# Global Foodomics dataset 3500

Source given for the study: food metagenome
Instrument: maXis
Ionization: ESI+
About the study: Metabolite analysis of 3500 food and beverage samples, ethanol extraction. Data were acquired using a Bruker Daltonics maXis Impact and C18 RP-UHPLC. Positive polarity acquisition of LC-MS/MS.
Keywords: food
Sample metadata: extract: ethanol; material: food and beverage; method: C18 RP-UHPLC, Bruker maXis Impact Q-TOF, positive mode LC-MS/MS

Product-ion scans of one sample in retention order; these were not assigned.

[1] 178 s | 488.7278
strong (>30%): 120.0808 255.1450
medium (5-30%): 343.2090 177.1023 458.2368 175.1187 288.0814 272.1707 276.1342 121.0829 129.0655 205.0985 344.2127 191.1190 359.1199
weak (<5%): 256.1462 173.0562 158.0930 459.2372 326.1859 229.1190 244.0957 219.1121 140.0812 231.1109 212.1427 243.1351 70.0675 201.1219 103.0538 231.0620 178.1054 248.1421 187.1107 101.0717 441.2176

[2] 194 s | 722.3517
strong (>30%): 594.2953 594.7936 595.2928 722.3471 544.2830
medium (5-30%): 257.1247 155.0811 545.7668 623.3091 354.1780 622.8049 623.8123 127.0833 200.1047 242.1123 303.1773 658.3249 326.1768 229.1367 553.2653 175.1194 546.2703 396.1758 129.0584 658.8318 186.0887
weak (<5%): 142.0518 283.1386 545.2980 339.1655

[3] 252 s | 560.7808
strong (>30%): 223.1074 251.1036 380.1430 398.1662 287.1360
medium (5-30%): 136.0748 213.0870 224.1109 370.1744 381.1497 185.0901 231.1747 270.1096 399.1736 132.0989 70.0663 497.2363 178.0831 207.1139 186.0872 102.0564 215.1417 72.0823 86.0951 269.1273 252.1043 355.1534 400.2188 493.2351 201.1221 120.0788 183.1097 288.1411 271.1125 485.2043 285.1573

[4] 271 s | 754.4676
strong (>30%): 415.2191 233.1542
medium (5-30%): 227.1757 416.2229 230.0779 284.1264 754.4711 155.0822 528.2961 359.1227 488.1614 243.1348 397.2122 202.0838 241.1276 315.1640 86.0980 132.1018 199.1809 692.3721 215.1381 318.1597 592.8053 302.1392 417.2288 748.8966 356.2291 428.2515 187.1449 201.1266 641.8309 628.3392 627.8441 261.1411 398.2167 214.1169

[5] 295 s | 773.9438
strong (>30%): 462.2674
medium (5-30%): 463.2717 480.2783 337.2538 498.2872 464.2673 481.2824 338.2563 499.2935 319.2416
weak (<5%): 516.2983 227.1412 126.0222 465.2726 482.2791 208.0668 554.2493 209.1326 320.2479 354.1714 352.1535 500.2913

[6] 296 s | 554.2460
strong (>30%): 554.2462
medium (5-30%): 536.2356
weak (<5%): 537.2344 518.2244 148.0036 502.2567 538.2858 484.2524 413.2613 500.2109 395.2513 337.2589 520.2723 520.2103

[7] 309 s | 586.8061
strong (>30%): 201.1238 129.1020 136.0764
medium (5-30%): 86.0973 202.1288 229.1220 141.1038 387.2086 524.2469 183.1121 156.1041 395.1988 400.1974 203.1088 378.1784 500.2848 184.0721 525.2854 558.0122 369.1874 353.2307 269.1418 251.0951 169.1314 260.1470 485.2831
weak (<5%): 211.1109

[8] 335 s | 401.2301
strong (>30%): 401.2286
medium (5-30%): 399.2175 383.2211
weak (<5%): 381.1968

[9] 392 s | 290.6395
strong (>30%): 184.0736 104.1067 216.9787 198.9671 180.9580
medium (5-30%): 228.9778 125.0005 136.9308 154.9435 112.9909 139.0317 86.0974 131.0027 172.9529 162.9476 210.9691 240.1022 190.9631 149.0127 105.0728 98.9844 91.0561 118.9196 167.0474
weak (<5%): 119.0831 131.0847 181.0226 105.0448 258.0399 192.9599 240.0312 185.0781 244.0288 252.0967 133.1006 234.9890

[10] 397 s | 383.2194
strong (>30%): 383.2180
medium (5-30%): 136.0608 148.0047 145.1020 171.1158 365.3078 147.1144 91.0549 257.2255

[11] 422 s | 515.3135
strong (>30%): 459.2481 104.1073
medium (5-30%): 313.2738 460.2525 146.9824 478.3293
weak (<5%): 86.0977 184.0744 314.2769 515.3167 415.2222 327.2932 485.7794 180.9592 212.0511 105.1098 449.2007 479.3380 164.9927 478.2624 240.1004 198.9684 467.2075 461.2538 475.2162

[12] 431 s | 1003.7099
strong (>30%): 482.3614 522.3563
medium (5-30%): 483.3645 1003.7084 523.3593 480.3454 104.1078 184.0740
weak (<5%): 484.3678 481.3484 1001.6938 524.3616 504.3463

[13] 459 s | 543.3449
strong (>30%): 487.2802
medium (5-30%): 104.1078 488.2836 341.3055 146.9823
weak (<5%): 506.3593 543.3472 86.0981 355.3216 184.0737 342.3100 506.2899 443.2564 105.1122 513.8110 507.3652 489.2850 164.9907 356.3251 477.2310 343.6574 514.3118

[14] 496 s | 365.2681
strong (>30%): 263.1996
medium (5-30%): 264.2031 365.2669 157.1008 159.1172 363.3717

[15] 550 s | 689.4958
strong (>30%): 689.4962 687.4781
medium (5-30%): 184.0712 686.4678
weak (<5%): 628.4365 409.2609 569.3604 570.3631

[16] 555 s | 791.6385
strong (>30%): 407.3138 184.0740
medium (5-30%): 408.3175
weak (<5%): 185.0772 409.3211 788.6672

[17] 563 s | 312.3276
strong (>30%): 312.3260
medium (5-30%): 88.0764

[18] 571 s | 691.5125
strong (>30%): 691.5121
medium (5-30%): 184.0735 689.4916
weak (<5%): 353.2303 409.2569 688.4835 410.2627 354.2339 185.0778 339.2896

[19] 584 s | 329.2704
strong (>30%): 184.0738 264.2687
medium (5-30%): 124.9997 265.2716 86.0976
weak (<5%): 185.0802 87.1024 228.2308 96.0832 143.0004 98.9861 264.2097

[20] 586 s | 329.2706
strong (>30%): 184.0738 264.2691
medium (5-30%): 124.9993 265.2716 86.0975 185.0772 82.0674 228.2330
weak (<5%): 96.0808 186.0793 93.0699 121.0985 81.0704 104.1057

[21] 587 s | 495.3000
strong (>30%): 495.3004
weak (<5%): 184.0740 270.3133

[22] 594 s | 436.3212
strong (>30%): 364.2275 380.2586 365.2311
medium (5-30%): 436.3195 336.1961 381.2612 217.1462 188.1065 324.1934 337.1974 366.2374
weak (<5%): 308.1618 202.1209 338.2052 382.2676 351.2156 325.2008 218.1506 408.3326 296.1646 379.2478 352.2281 309.1738 320.2022 350.2155 203.1213 280.1368

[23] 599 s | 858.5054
strong (>30%): 184.0734
medium (5-30%): 185.0769 717.4843 186.0778 858.5002 164.0096 718.4894 854.5598 815.4643
weak (<5%): 855.5660 125.0003 671.5016 816.4668 695.5013 120.9673 672.5049 696.5081 719.4938 487.2236 86.0979

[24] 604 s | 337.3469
strong (>30%): 184.0733 264.2704
medium (5-30%): 95.0844 337.3431 125.0008 265.2711 109.1013 81.0716 264.2367 228.2308 85.1027 100.0742 185.0773

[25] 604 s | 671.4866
strong (>30%): 184.0737
medium (5-30%): 671.4859 494.4936
weak (<5%): 284.2953 669.4725 495.4974 512.5055 185.0763 125.0002 335.2197 266.2850 228.2332 302.3054 391.2463

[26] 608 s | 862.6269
strong (>30%): 184.0732 264.2694 520.5099
medium (5-30%): 521.5097 164.0106 860.5109 282.2792 185.0794 719.5029 817.4783 502.5034 265.2711 252.2695 862.6247
weak (<5%): 720.4996 845.6052 184.0369 844.6167 683.4849 698.5206 104.1069 697.5228

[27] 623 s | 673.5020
strong (>30%): 184.0736 673.5023
medium (5-30%): 335.2212 671.4846
weak (<5%): 185.0780 391.2450 125.0006 339.2889 670.4703 336.2231 86.0966

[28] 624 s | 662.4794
strong (>30%): 662.4769
medium (5-30%): 574.4448 659.4793 659.5151 521.4598 109.1020 575.4373 660.5110 184.0728 421.2642 489.3667 129.0665 339.2968 422.2621 338.2791 175.1486

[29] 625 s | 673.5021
strong (>30%): 184.0736 673.5014
medium (5-30%): 671.4842
weak (<5%): 185.0777 335.2199 124.9984 391.2458 339.2907 86.0979 119.0860 186.0764 392.2462

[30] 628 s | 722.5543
strong (>30%): 722.5539
medium (5-30%): 581.4938 582.5005
weak (<5%): 184.0721 583.4992 719.5225 309.2988 354.2835 335.2615 571.4747 337.2740 385.2723 141.1650 85.1028 308.2926 314.2785 720.5182 383.2194 369.2441 119.0857 95.0842 313.2737 385.2395 282.2796 572.4742 111.1130 439.2435 105.0715 227.1806

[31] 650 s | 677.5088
strong (>30%): 677.5096 184.0742
medium (5-30%): 435.2848 675.5169 590.4741 185.0783
weak (<5%): 659.4969 591.4780 282.2790 436.2826 277.2151 660.5137 609.4498 128.0313 348.2535 674.5202 417.2742 615.5029 276.2351 124.9993 119.0876 223.0646

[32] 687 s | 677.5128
strong (>30%): 677.5121
medium (5-30%): 184.0741 613.4780
weak (<5%): 614.4755 185.0787

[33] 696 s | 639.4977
strong (>30%): 639.4959
medium (5-30%): 337.2713 359.2500
weak (<5%): 313.2766

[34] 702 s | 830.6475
strong (>30%): 830.6486
medium (5-30%): 184.0734
weak (<5%): 146.9800 827.5376 644.4800 751.5431

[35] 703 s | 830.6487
strong (>30%): 830.6479
medium (5-30%): 184.0736
weak (<5%): 828.5377 146.9843 185.0781 827.5272 644.4699 665.5164

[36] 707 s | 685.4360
strong (>30%): 685.4355

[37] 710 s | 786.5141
strong (>30%): 124.0870 649.5170 645.4855 164.0082
medium (5-30%): 743.4586 646.4887 623.4960 650.5239 125.0841 744.4646 120.9692 607.3915 184.0761 123.0906 647.4930 551.3381 495.2746 624.5037 127.0890 265.2526 95.0871 663.4537 718.5388 625.5161
weak (<5%): 664.4587 121.1014 552.3278 717.5599 783.5793 551.3092 745.4777 339.2914 433.2353 647.4636 496.2747

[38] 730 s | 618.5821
strong (>30%): 236.2380 264.2670
medium (5-30%): 254.2486 262.2541 540.0068 237.2412 600.5692 224.2362 282.2815 265.2736 115.0863 558.0146 477.9860
weak (<5%): 601.5739 383.3224 475.9918 415.9675 583.5652 255.2525 263.2548 283.2811 252.2691 393.9682 455.9878 413.9822 615.5624 280.2603 365.3203 457.9862 615.4911 337.2742

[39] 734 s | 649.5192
strong (>30%): 649.5167
medium (5-30%): 262.2554 647.5421 647.4672
weak (<5%): 264.2697

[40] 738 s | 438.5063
strong (>30%): 438.5048
